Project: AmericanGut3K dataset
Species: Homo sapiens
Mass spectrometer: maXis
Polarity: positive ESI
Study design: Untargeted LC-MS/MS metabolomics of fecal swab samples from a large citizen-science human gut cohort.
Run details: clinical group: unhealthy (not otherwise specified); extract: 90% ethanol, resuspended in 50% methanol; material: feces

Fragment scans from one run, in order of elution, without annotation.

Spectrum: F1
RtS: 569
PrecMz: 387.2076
mz_values: [117.0965, 123.1163, 153.1114, 209.0163, 328.9886, 339.3395, 341.1938, 368.2635, 371.2248, 385.2471, 385.3566]
intensity_values: [2405, 2533, 3038, 2405, 3166, 2658, 9999, 3166, 6459, 8231, 2280]

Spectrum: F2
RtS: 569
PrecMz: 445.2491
mz_values: [147.0639, 163.0772, 165.0943, 181.9429, 197.0815, 231.1330, 290.2258, 334.1579, 359.0311, 380.2705, 385.3383, 399.2391, 417.8071, 418.3874, 427.2765, 427.3542, 443.2957, 443.3359]
intensity_values: [921, 1213, 2260, 879, 879, 879, 962, 1004, 1548, 1716, 1088, 4478, 1381, 1213, 1465, 1256, 5146, 9999]

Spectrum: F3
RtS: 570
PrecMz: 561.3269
mz_values: [81.0295, 84.0466, 124.0854, 125.0859, 153.1184, 226.1218, 233.1766, 282.2793, 309.2770, 310.3112, 311.2960, 515.3163, 541.4932, 559.2411, 559.3241, 559.3801, 559.5011, 561.3255]
intensity_values: [575, 1417, 4751, 594, 824, 613, 594, 3430, 575, 1935, 747, 1245, 613, 594, 785, 7260, 1283, 9999]

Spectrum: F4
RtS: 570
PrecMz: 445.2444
mz_values: [165.0941, 166.0903, 172.0847, 201.1160, 206.8758, 265.1781, 282.3105, 357.1872, 360.0266, 385.2505, 399.2258, 429.0896, 433.1076, 443.1701, 443.2607, 443.3047, 443.3315, 445.2450]
intensity_values: [602, 674, 819, 626, 602, 602, 674, 626, 940, 795, 2313, 651, 723, 626, 819, 2529, 4409, 9999]

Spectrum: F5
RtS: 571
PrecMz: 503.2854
mz_values: [159.1019, 196.1118, 198.0103, 214.2157, 295.1895, 340.9113, 396.2494, 407.3335, 457.2841, 459.2743, 483.3777, 485.2941, 500.9121, 501.3430, 501.5053, 503.2830]
intensity_values: [660, 1015, 457, 660, 609, 584, 431, 558, 406, 914, 482, 635, 457, 2055, 507, 9999]

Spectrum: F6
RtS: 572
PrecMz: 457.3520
mz_values: [107.9687, 180.0794, 181.1934, 227.8486, 229.0096, 263.2472, 275.1841, 324.0692, 415.3794, 416.2467, 455.0659]
intensity_values: [9999, 6178, 6763, 5589, 5883, 5294, 6178, 9999, 6763, 7941, 8530]

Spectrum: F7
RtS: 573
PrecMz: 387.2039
mz_values: [150.1395, 283.1472, 339.3393, 340.2171, 341.2036, 342.1952, 385.2601, 387.1992]
intensity_values: [432, 413, 470, 451, 714, 996, 3403, 9999]

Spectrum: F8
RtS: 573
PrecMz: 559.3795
mz_values: [80.9497, 84.0488, 87.0449, 88.0491, 117.0937, 124.0873, 190.9082, 221.1348, 238.9025, 281.1595, 305.1465, 457.2822, 496.0757, 513.3890, 515.3123, 556.3821, 557.5472, 559.3831]
intensity_values: [1311, 847, 2158, 1529, 1093, 3305, 792, 738, 1038, 792, 792, 1339, 738, 738, 1748, 765, 1612, 9999]

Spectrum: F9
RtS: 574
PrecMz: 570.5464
mz_values: [115.0728, 176.9574, 254.2804, 269.2669, 284.2924, 300.2985, 311.2946, 312.3225, 473.2856, 534.5292, 551.5091, 552.5308, 553.5331, 567.2852, 567.5715, 568.3593, 568.6046, 570.5507]
intensity_values: [784, 763, 742, 701, 6327, 721, 928, 1092, 1463, 1072, 907, 4907, 2885, 887, 1340, 742, 804, 9999]

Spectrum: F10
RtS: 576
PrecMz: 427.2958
mz_values: [90.9787, 149.0947, 161.1352, 163.1125, 165.0916, 191.1097, 203.1441, 215.1336, 218.2017, 219.1613, 233.1547, 310.1861, 368.3000, 376.3175, 424.4884, 425.2990, 425.3735, 425.4974]
intensity_values: [2500, 6100, 2900, 1800, 9999, 1899, 5000, 1899, 3100, 2500, 1999, 3599, 2900, 2400, 3400, 4500, 1899, 2099]

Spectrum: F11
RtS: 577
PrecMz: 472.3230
mz_values: [98.9832, 123.0789, 167.0301, 173.0944, 177.1130, 202.0386, 207.0494, 207.1051, 267.1656, 351.4142, 373.1725, 435.3712, 469.3168, 470.3150]
intensity_values: [9999, 2692, 3172, 2692, 2115, 1731, 1731, 2787, 1634, 3172, 1538, 1634, 1538, 4133]

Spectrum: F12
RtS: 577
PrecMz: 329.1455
mz_values: [108.0456, 130.0494, 256.0739, 281.8912, 283.1522, 284.1545, 312.3249, 327.2055, 327.2498, 327.3782]
intensity_values: [5436, 6739, 3914, 5220, 9999, 3914, 3480, 5220, 5436, 7175]

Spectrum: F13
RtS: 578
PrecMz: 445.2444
mz_values: [106.0956, 107.9655, 137.1296, 171.1030, 198.0195, 291.1829, 314.1956, 353.2233, 400.1281, 400.2469, 403.3297, 427.3533, 443.2966, 443.3364, 443.4106, 445.2385]
intensity_values: [447, 537, 425, 537, 425, 514, 537, 604, 626, 447, 358, 403, 2773, 4719, 425, 9999]

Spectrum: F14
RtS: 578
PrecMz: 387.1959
mz_values: [80.9497, 103.0374, 119.0343, 128.1042, 153.0016, 339.3388, 341.1934, 372.2943, 385.1095, 385.2602, 385.3023, 385.3465, 387.1943]
intensity_values: [825, 359, 529, 423, 529, 381, 1438, 529, 423, 2536, 909, 529, 9999]

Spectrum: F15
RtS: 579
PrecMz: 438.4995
mz_values: [98.9841, 116.9939, 267.1712, 438.5005]
intensity_values: [9999, 1170, 308, 2087]

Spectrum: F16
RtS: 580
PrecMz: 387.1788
mz_values: [251.2052, 269.2097, 326.1560, 339.2135, 341.2086, 352.2977, 385.1849, 385.2596]
intensity_values: [3283, 2538, 5076, 2538, 4626, 3433, 4030, 9999]

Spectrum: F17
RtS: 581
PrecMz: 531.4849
mz_values: [87.0464, 101.0708, 208.8784, 208.9063, 263.0282, 296.1750, 318.7842, 319.0084, 361.1501, 363.1686, 369.2278, 441.1534, 473.9022, 485.2946, 489.7990, 529.3619, 529.4183, 531.4890]
intensity_values: [441, 551, 331, 362, 362, 456, 331, 472, 410, 378, 331, 331, 425, 472, 331, 536, 456, 9999]

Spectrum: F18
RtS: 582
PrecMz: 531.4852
mz_values: [95.0816, 190.9004, 208.8764, 259.2162, 260.1767, 274.8059, 307.3113, 328.8113, 350.2770, 371.3076, 392.3086, 422.1880, 487.3311, 517.3963, 528.4440, 529.3510, 529.4725, 531.4906]
intensity_values: [633, 1327, 408, 428, 388, 469, 428, 367, 367, 367, 510, 388, 428, 551, 551, 857, 510, 9999]

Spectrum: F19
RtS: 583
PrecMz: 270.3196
mz_values: [85.1022, 113.0959, 113.1313, 121.0783]
intensity_values: [9999, 9247, 8501, 6498]

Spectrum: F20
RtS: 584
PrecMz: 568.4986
mz_values: [81.0310, 84.0900, 87.0428, 118.0785, 190.9022, 281.2941, 282.2768, 283.2614, 299.3010, 309.3250, 310.3074, 311.3147, 312.2216, 326.2671, 327.3322, 344.2782, 565.5701, 566.5665]
intensity_values: [1606, 1213, 1344, 1114, 1114, 1311, 8686, 1246, 1999, 2754, 6161, 3247, 1147, 2262, 1147, 2491, 9999, 6655]

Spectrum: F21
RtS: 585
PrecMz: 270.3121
mz_values: [111.1149, 131.9497, 202.9960, 254.1315, 270.3152]
intensity_values: [506, 972, 547, 567, 9999]

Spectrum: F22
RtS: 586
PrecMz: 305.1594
mz_values: [193.9356, 285.1211, 303.1036, 303.1447]
intensity_values: [4571, 3286, 4284, 9999]

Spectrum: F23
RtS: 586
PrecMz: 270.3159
mz_values: [85.0990, 97.1017, 140.1502, 157.0125, 270.3126]
intensity_values: [1288, 746, 746, 678, 9999]

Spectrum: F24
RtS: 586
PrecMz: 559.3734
mz_values: [87.0443, 118.0998, 124.0868, 127.0724, 135.1144, 157.1208, 183.1711, 193.8998, 214.0493, 233.1769, 255.1510, 282.2854, 391.1414, 469.3285, 515.3152, 556.3851, 556.5822, 557.3703]
intensity_values: [2333, 2001, 9999, 2133, 1667, 2201, 1867, 2001, 2133, 1734, 1600, 3801, 2001, 1734, 4535, 2534, 2133, 2800]

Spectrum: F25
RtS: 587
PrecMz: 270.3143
mz_values: [102.0927, 122.0980, 145.1868, 185.0297, 227.2545, 270.3171]
intensity_values: [635, 706, 659, 377, 588, 9999]

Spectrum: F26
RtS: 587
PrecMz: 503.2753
mz_values: [286.8139, 337.1324, 399.2312, 401.2019, 457.2741, 477.3888, 483.2601, 500.7639, 501.3206, 501.3546, 501.4006, 503.2815]
intensity_values: [413, 314, 826, 298, 1240, 264, 314, 330, 612, 380, 612, 9999]

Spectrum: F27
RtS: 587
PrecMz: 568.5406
mz_values: [121.0989, 133.0832, 157.1066, 163.1034, 191.1933, 281.2933, 282.2774, 283.2777, 284.2959, 299.3080, 310.3105, 311.3027, 327.3374, 503.2789, 565.3357, 565.5682, 566.4333, 566.5652]
intensity_values: [760, 788, 929, 1324, 1014, 1831, 9999, 3239, 788, 4592, 5068, 2873, 2929, 873, 1211, 3916, 1070, 3689]

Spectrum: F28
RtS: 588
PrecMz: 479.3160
mz_values: [98.8896, 98.9840, 116.9973, 169.1886, 171.0175, 197.1910, 258.2832, 267.1703, 284.0453, 311.1331, 311.2523, 320.2284, 422.2205, 431.3394, 435.3069, 436.3780, 477.2869, 479.3231]
intensity_values: [705, 9999, 1673, 464, 645, 504, 645, 2057, 504, 524, 443, 524, 665, 625, 605, 927, 645, 7983]

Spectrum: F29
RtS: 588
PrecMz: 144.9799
mz_values: [104.0442, 121.9660, 131.9622, 144.9805]
intensity_values: [337, 9999, 1206, 3327]

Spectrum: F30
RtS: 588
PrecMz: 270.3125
mz_values: [97.1031, 109.1036, 166.9837, 213.1292, 214.1382, 227.2655, 230.1355, 254.2466, 270.3154]
intensity_values: [348, 540, 676, 540, 502, 560, 656, 405, 9999]

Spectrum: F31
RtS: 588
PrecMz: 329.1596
mz_values: [83.0872, 85.0627, 168.8662, 293.2839]
intensity_values: [7773, 8051, 9999, 8051]

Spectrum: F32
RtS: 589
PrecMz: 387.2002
mz_values: [159.0378, 167.0566, 171.0134, 184.8927, 322.3159, 341.1898, 385.1160, 385.1883, 385.2686, 387.1979]
intensity_values: [420, 859, 592, 630, 324, 458, 420, 534, 1584, 9999]

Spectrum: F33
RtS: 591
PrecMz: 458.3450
mz_values: [80.9447, 189.0409, 190.8999, 227.7798, 275.1306, 289.1513, 291.1260, 337.1175, 356.2661, 371.2351, 372.1888, 455.3603, 458.3429]
intensity_values: [6786, 3750, 6964, 5359, 5181, 2857, 8931, 4106, 4644, 3750, 4466, 7501, 9999]

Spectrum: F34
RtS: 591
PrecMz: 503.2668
mz_values: [107.0838, 251.0435, 322.2583, 335.2276, 336.9803, 457.2800, 458.2452, 469.2635, 496.8372, 501.1848, 501.2699, 501.3032, 501.3364, 501.3763]
intensity_values: [2750, 2500, 3125, 3125, 2500, 6375, 5748, 3250, 2750, 3250, 3875, 2874, 2500, 9999]

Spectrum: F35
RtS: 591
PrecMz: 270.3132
mz_values: [156.0069, 197.1851, 270.3132]
intensity_values: [778, 566, 9999]

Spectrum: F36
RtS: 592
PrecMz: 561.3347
mz_values: [90.9799, 124.0879, 206.1478, 226.1095, 282.2814, 283.3008, 309.2773, 310.3091, 406.2918, 444.2607, 457.2778, 458.2807, 516.3273, 536.3530, 536.8704, 559.1918, 559.3791, 559.5139]
intensity_values: [656, 2217, 928, 497, 2443, 769, 973, 2171, 724, 543, 2104, 701, 633, 724, 611, 588, 9999, 2465]

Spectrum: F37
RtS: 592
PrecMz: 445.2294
mz_values: [121.1030, 187.0316, 199.1737, 201.0274, 228.0657, 277.1183, 281.1333, 342.2036, 359.0370, 399.2075, 399.2426, 416.0513, 431.1688, 443.1956, 443.3314]
intensity_values: [1429, 857, 1959, 776, 817, 1306, 776, 653, 1795, 898, 1020, 694, 938, 2081, 9999]

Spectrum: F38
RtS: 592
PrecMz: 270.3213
mz_values: [127.1473, 151.1476, 225.1072]
intensity_values: [6294, 9999, 7034]

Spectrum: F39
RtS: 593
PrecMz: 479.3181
mz_values: [98.9841, 116.9933, 119.0740, 178.9868, 240.2650, 267.1722, 268.1723, 282.2823, 311.1362, 360.2010, 378.3235, 388.2311, 418.3506, 435.3140, 435.3616, 436.3805, 477.2919, 479.3227]
intensity_values: [7406, 2746, 679, 864, 710, 3425, 771, 648, 987, 895, 741, 833, 679, 864, 895, 895, 771, 9999]

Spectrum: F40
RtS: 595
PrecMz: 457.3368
mz_values: [136.0818, 162.9945, 205.0400, 216.9147, 236.0423, 285.0030, 290.9497, 369.2128, 417.0702, 454.9473, 455.3313, 457.3410]
intensity_values: [690, 718, 608, 525, 525, 525, 746, 718, 525, 497, 912, 9999]

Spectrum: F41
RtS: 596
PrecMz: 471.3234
mz_values: [90.9773, 135.0807, 175.9609, 223.1354, 233.2267, 235.1792, 249.1419, 264.8476, 283.1761, 311.1382, 319.3063, 348.2199, 423.3322, 425.3274, 468.2872, 468.4209, 468.5518, 469.4055]
intensity_values: [4568, 7829, 7394, 3697, 5655, 9999, 5219, 5871, 4784, 4132, 3915, 4132, 5871, 4568, 8912, 4784, 5655, 8481]

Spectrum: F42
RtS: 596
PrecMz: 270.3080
mz_values: [85.1024, 90.0585, 253.1188]
intensity_values: [9999, 8725, 2908]

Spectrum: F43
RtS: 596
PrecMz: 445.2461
mz_values: [99.0446, 131.0882, 134.0901, 149.0195, 164.9067, 171.1446, 199.0739, 256.1587, 347.1351, 371.2231, 399.2375, 399.3061, 401.9692, 411.1818, 442.4006, 442.4481, 443.2880, 443.3368]
intensity_values: [743, 929, 960, 960, 681, 991, 929, 1053, 836, 805, 1950, 774, 557, 526, 619, 960, 2137, 9999]

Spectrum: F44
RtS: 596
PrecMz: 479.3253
mz_values: [80.9717, 98.9854, 124.9370, 146.1031, 151.0530, 155.0148, 181.9464, 239.1534, 253.1991, 267.1746, 283.1743, 312.1498, 401.3115, 420.2471, 435.3401, 435.3700, 477.2897, 479.3274]
intensity_values: [623, 3715, 1175, 983, 671, 576, 600, 600, 600, 959, 815, 1055, 767, 839, 623, 1439, 959, 9999]

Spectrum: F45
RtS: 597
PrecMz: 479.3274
mz_values: [82.9458, 85.1029, 90.0883, 98.9841, 124.9372, 167.0694, 269.8918, 286.2763, 311.1383, 312.1254, 383.2867, 395.0295, 435.3688, 436.3652, 476.3187, 477.2804]
intensity_values: [1852, 2740, 1630, 9999, 2815, 2370, 1703, 1926, 2963, 1778, 1703, 1630, 2815, 1482, 1926, 2815]

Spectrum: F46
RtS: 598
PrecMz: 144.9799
mz_values: [121.9656, 131.9617, 144.9812]
intensity_values: [9999, 1247, 1199]

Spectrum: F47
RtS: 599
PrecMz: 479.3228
mz_values: [98.9833, 107.9659, 116.9935, 121.0999, 124.9352, 154.0519, 221.1423, 267.1608, 309.1247, 311.1385, 363.1649, 403.2928, 435.3500, 476.3138, 476.9893, 479.3246]
intensity_values: [9999, 702, 426, 652, 451, 677, 451, 476, 526, 1954, 526, 652, 702, 852, 401, 7094]

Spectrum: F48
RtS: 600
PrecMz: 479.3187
mz_values: [98.9843, 115.0653, 116.9940, 124.9374, 157.1244, 225.0470, 283.7997, 311.1334, 314.1339, 345.1534, 414.2985, 420.0603, 432.3462, 435.3673, 437.3694, 464.5049, 476.3189, 477.3491]
intensity_values: [9999, 1020, 1138, 1020, 1138, 667, 1098, 2550, 784, 1059, 667, 902, 628, 2315, 1020, 628, 863, 745]

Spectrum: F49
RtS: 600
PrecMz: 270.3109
mz_values: [100.9942, 131.0734, 227.2522, 254.2476, 270.3145]
intensity_values: [661, 603, 575, 460, 9999]

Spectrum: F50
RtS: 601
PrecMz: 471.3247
mz_values: [113.0647, 118.9709, 132.1630, 147.1175, 171.1147, 230.2206, 298.8578, 335.2470, 350.9458, 359.0299, 391.3345, 433.0038, 468.5393, 469.4139, 471.3263]
intensity_values: [840, 611, 483, 611, 585, 636, 662, 662, 407, 534, 509, 534, 1705, 687, 9999]

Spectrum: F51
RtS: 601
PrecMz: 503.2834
mz_values: [90.8660, 103.0733, 137.0980, 208.8862, 310.8405, 398.0803, 399.2375, 421.3359, 457.2735, 458.2746, 462.0157, 473.3860, 500.4155, 501.2713, 501.3388, 501.3772, 501.4160, 503.2801]
intensity_values: [685, 762, 685, 888, 431, 406, 1573, 736, 2107, 482, 482, 457, 762, 837, 1015, 1167, 787, 9999]

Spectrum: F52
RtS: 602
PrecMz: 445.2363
mz_values: [83.0847, 177.0973, 279.1209, 295.1788, 307.2918, 341.1547, 343.2094, 357.1814, 371.2100, 399.2371, 401.2234, 427.3574, 429.4245, 443.2618, 443.3033, 443.4377, 445.2362]
intensity_values: [441, 735, 462, 462, 441, 420, 483, 546, 483, 1302, 462, 357, 462, 441, 2522, 357, 9999]

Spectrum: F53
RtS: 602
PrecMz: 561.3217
mz_values: [133.0871, 157.1217, 158.9710, 223.1033, 271.1169, 283.2672, 310.3170, 399.2310, 457.2611, 498.2048, 515.3129, 517.9612, 540.4186, 558.4175, 559.3024, 559.3815, 559.5178, 561.3220]
intensity_values: [563, 447, 563, 497, 414, 612, 878, 414, 960, 530, 1092, 464, 447, 447, 762, 8427, 2351, 9999]

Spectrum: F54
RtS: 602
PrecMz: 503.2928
mz_values: [119.0835, 164.1062, 168.0733, 183.1132, 239.1407, 313.2035, 351.1487, 399.2400, 400.2405, 409.1036, 413.2497, 426.9132, 457.2021, 457.2669, 458.2343, 498.2330, 500.3808, 501.3386]
intensity_values: [4157, 4026, 7535, 2597, 3247, 3636, 3118, 6883, 2987, 2857, 4157, 2728, 3768, 9999, 2857, 3118, 2857, 9610]

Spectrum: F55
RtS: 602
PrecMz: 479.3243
mz_values: [98.9851, 100.9894, 123.0362, 136.0798, 142.9471, 238.2700, 252.9853, 267.1718, 276.9452, 311.1301, 351.1744, 435.3062, 435.3650, 436.3606, 437.3764, 443.2706, 476.3137, 479.3210]
intensity_values: [3527, 603, 603, 487, 487, 626, 534, 1717, 696, 905, 626, 649, 1461, 603, 928, 580, 719, 9999]

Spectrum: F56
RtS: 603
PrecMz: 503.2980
mz_values: [90.9781, 116.0721, 119.0858, 310.2331, 354.2316, 360.3251, 399.2332, 413.2851, 436.9697, 437.1974, 457.2755, 458.2495, 464.9629, 464.9968, 487.3560, 500.3431, 501.3285, 501.3820]
intensity_values: [2895, 3290, 2895, 2500, 2500, 3552, 3158, 2763, 2631, 2763, 6844, 3027, 3552, 3552, 3158, 2763, 5396, 9999]

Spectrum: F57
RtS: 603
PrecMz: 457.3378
mz_values: [85.0170, 135.0810, 137.0591, 162.0911, 188.0405, 223.9953, 247.1505, 411.2605, 418.9942, 421.2460, 455.2374, 455.2807, 455.3244, 457.3437]
intensity_values: [800, 646, 585, 923, 615, 646, 738, 892, 1016, 831, 738, 677, 523, 9999]

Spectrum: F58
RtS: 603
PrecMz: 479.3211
mz_values: [87.0428, 98.9837, 111.1184, 124.9370, 133.0892, 150.0621, 177.1683, 183.1195, 216.1078, 228.2319, 310.9759, 311.1269, 396.3698, 435.3248, 445.2842, 476.4705, 477.4144, 479.3263]
intensity_values: [535, 6093, 488, 1814, 512, 558, 861, 628, 604, 512, 651, 1116, 698, 465, 465, 442, 651, 9999]

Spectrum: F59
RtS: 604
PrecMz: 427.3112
mz_values: [90.9767, 133.1019, 147.0735, 163.1035, 165.0856, 191.0012, 258.0530, 261.0684, 271.1658, 309.1967, 327.1634, 354.3463, 384.7460, 389.2711, 424.5015, 424.9590, 425.4091, 425.4650]
intensity_values: [3668, 4502, 3835, 3000, 9999, 3501, 3167, 5667, 4002, 4002, 5333, 5166, 3000, 5166, 3835, 3668, 4169, 4002]

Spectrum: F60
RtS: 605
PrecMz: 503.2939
mz_values: [100.0829, 157.0980, 181.0992, 193.0104, 261.0584, 272.1541, 298.9995, 337.1716, 357.2587, 371.9124, 413.7173, 444.9733, 457.2714, 458.2820, 476.0067, 500.3609, 501.3611, 501.4012]
intensity_values: [4399, 3732, 4267, 3466, 3332, 2666, 2400, 4399, 4133, 4399, 5331, 3332, 9867, 3998, 2800, 2800, 6533, 9999]

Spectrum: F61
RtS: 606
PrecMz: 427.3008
mz_values: [89.0562, 95.0766, 127.0302, 166.0915, 177.0907, 190.9053, 381.1766, 425.4590, 427.3026]
intensity_values: [846, 688, 555, 714, 662, 767, 635, 635, 9999]

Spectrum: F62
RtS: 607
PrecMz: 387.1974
mz_values: [96.9942, 154.9782, 155.0598, 171.0192, 184.8907, 209.1918, 341.1891, 385.2533, 387.1989]
intensity_values: [544, 1241, 237, 279, 488, 293, 1130, 2231, 9999]

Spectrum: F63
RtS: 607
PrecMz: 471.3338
mz_values: [80.9475, 98.9847, 176.1054, 180.1104, 242.9669, 340.2600, 348.9270, 423.3227, 426.2990, 468.2707, 468.4238, 468.4915, 468.5642, 469.2005, 469.3074, 471.3270]
intensity_values: [417, 695, 671, 532, 463, 486, 509, 555, 787, 463, 417, 463, 579, 532, 903, 9999]

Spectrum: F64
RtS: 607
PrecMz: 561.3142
mz_values: [81.0324, 87.0485, 98.9823, 124.0888, 167.1001, 205.1052, 293.1457, 309.1542, 310.3069, 323.8194, 457.2843, 487.0623, 515.3284, 558.4008, 558.4578, 559.3217, 559.3807, 559.5200]
intensity_values: [445, 479, 582, 445, 496, 496, 633, 633, 1764, 445, 599, 770, 1387, 616, 1113, 1318, 9999, 2261]

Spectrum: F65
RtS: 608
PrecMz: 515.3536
mz_values: [87.0444, 98.9826, 164.9010, 167.0512, 176.0416, 280.2999, 304.0418, 336.7925, 355.1397, 381.1614, 414.3719, 427.2730, 433.2841, 473.2888, 512.4171, 513.3436, 513.5089, 515.3536]
intensity_values: [714, 887, 584, 498, 476, 541, 498, 671, 498, 693, 519, 627, 454, 519, 887, 995, 1321, 9999]

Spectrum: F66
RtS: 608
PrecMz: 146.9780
mz_values: [87.0198, 123.9638, 124.9645, 133.9593]
intensity_values: [517, 9999, 410, 1479]

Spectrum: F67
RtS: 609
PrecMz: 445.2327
mz_values: [79.9903, 131.0877, 178.1701, 200.8661, 233.1411, 277.1142, 279.0664, 312.1817, 332.3362, 378.9631, 381.2117, 399.2307, 400.2463, 402.0060, 430.2668, 441.9863, 443.3036, 443.3311]
intensity_values: [1531, 1531, 1854, 3467, 1774, 1854, 2097, 1613, 2177, 2016, 1613, 4194, 5000, 1854, 2500, 1854, 7416, 9999]

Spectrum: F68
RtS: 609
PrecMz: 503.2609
mz_values: [98.9839, 133.1018, 290.8285, 294.8998, 298.1180, 300.8958, 362.0335, 399.2408, 413.2578, 415.2373, 437.1827, 446.2570, 457.2773, 458.2792, 467.1971, 501.1855, 501.2669, 501.3424]
intensity_values: [4200, 7399, 4000, 6001, 3399, 5200, 6001, 9999, 4401, 4601, 6001, 3599, 4799, 9799, 3800, 5400, 7800, 8801]

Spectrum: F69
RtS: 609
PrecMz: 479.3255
mz_values: [98.9823, 124.9366, 142.9490, 146.9128, 267.1663, 311.1362, 435.3524, 458.2954, 472.5291, 479.3253]
intensity_values: [2428, 1322, 457, 745, 384, 673, 553, 457, 481, 9999]

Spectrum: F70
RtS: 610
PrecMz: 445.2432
mz_values: [80.9432, 140.0744, 215.0294, 309.1675, 341.1919, 389.3092, 399.2354, 430.0956, 443.2660, 443.3315, 445.2415]
intensity_values: [390, 757, 573, 459, 1675, 436, 1101, 665, 1537, 4265, 9999]

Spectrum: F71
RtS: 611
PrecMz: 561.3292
mz_values: [81.0682, 118.0902, 124.0876, 147.1196, 224.1376, 282.2794, 310.3029, 441.2907, 473.1071, 515.3098, 529.0641, 547.2509, 558.4461, 558.4839, 559.1002, 559.3832, 559.5182, 561.3262]
intensity_values: [395, 532, 365, 486, 471, 638, 562, 380, 471, 471, 562, 441, 562, 547, 501, 9149, 3632, 9999]

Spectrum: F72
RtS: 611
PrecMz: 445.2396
mz_values: [125.0621, 282.1986, 341.2003, 355.8188, 399.2407, 400.2362, 443.3010, 443.3266, 443.4395, 445.2399]
intensity_values: [400, 428, 714, 400, 957, 629, 1400, 1828, 400, 9999]

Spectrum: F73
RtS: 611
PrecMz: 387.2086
mz_values: [80.9470, 296.1828, 339.3454, 341.1873, 385.1748, 385.2244, 385.2591, 385.3830]
intensity_values: [1198, 1437, 1137, 3054, 3533, 3953, 9999, 1557]

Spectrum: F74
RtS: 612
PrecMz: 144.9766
mz_values: [121.9657, 131.9619]
intensity_values: [9999, 1048]
